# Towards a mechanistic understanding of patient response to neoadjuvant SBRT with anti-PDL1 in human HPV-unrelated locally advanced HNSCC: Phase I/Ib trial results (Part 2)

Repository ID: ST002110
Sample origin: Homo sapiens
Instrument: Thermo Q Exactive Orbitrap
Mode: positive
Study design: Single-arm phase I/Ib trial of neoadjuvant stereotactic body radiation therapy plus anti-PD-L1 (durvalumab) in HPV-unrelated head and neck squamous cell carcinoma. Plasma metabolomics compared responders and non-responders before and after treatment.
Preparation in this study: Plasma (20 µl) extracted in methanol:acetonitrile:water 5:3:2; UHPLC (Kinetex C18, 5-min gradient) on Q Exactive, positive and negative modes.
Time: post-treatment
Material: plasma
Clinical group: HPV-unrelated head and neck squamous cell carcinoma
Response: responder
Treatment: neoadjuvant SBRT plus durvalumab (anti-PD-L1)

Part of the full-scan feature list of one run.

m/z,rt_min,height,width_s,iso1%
138.066,3.31,2.5e4,4,-
124.050,3.31,2.1e4,4,-
136.087,3.31,1.9e4,5,-
161.082,3.31,1.5e4,5,-
110.071,3.31,1.4e4,2,-
108.055,3.31,1.3e4,4,-
120.055,3.31,1.3e4,4,-
152.082,3.31,1.1e4,3,-
100.039,3.31,1.1e4,3,-
85.076,3.31,7.8e3,5,-
135.079,3.31,7.2e3,5,-
76.039,3.31,7.1e3,2,-
109.076,3.31,6.9e3,2,-
160.074,3.31,5.9e3,10,-
123.055,3.31,5.3e3,3,-
127.087,3.31,4.9e3,2,-
87.055,3.31,4.6e3,12,-
141.066,3.31,4.0e3,4,-
200.093,3.31,4.0e3,4,-
147.066,3.31,3.5e3,7,-
177.077,3.31,3.4e3,10,-
193.108,3.31,3.4e3,10,-
133.063,3.31,2.7e3,18,-
96.064,3.31,2.6e3,3,-
102.055,3.32,5.1e3,25,-
423.347,3.32,3.4e3,3,-
216.923,3.32,2.6e3,14,-
820.581,3.32,2.2e3,11,-
782.060,3.32,2.1e3,5,-
724.544,3.32,1.7e3,5,-
205.017,3.33,3.8e3,13,-
150.103,3.34,2.6e3,11,-
783.067,3.34,2.2e3,12,-
797.622,3.34,1.6e3,3,-
99.055,3.34,2.1e4,2,-
98.071,3.34,9.0e3,2,-
96.922,3.34,8.1e3,16,-
181.930,3.34,4.0e3,7,-
792.588,3.34,3.7e3,17,-
510.436,3.34,3.6e3,2,-
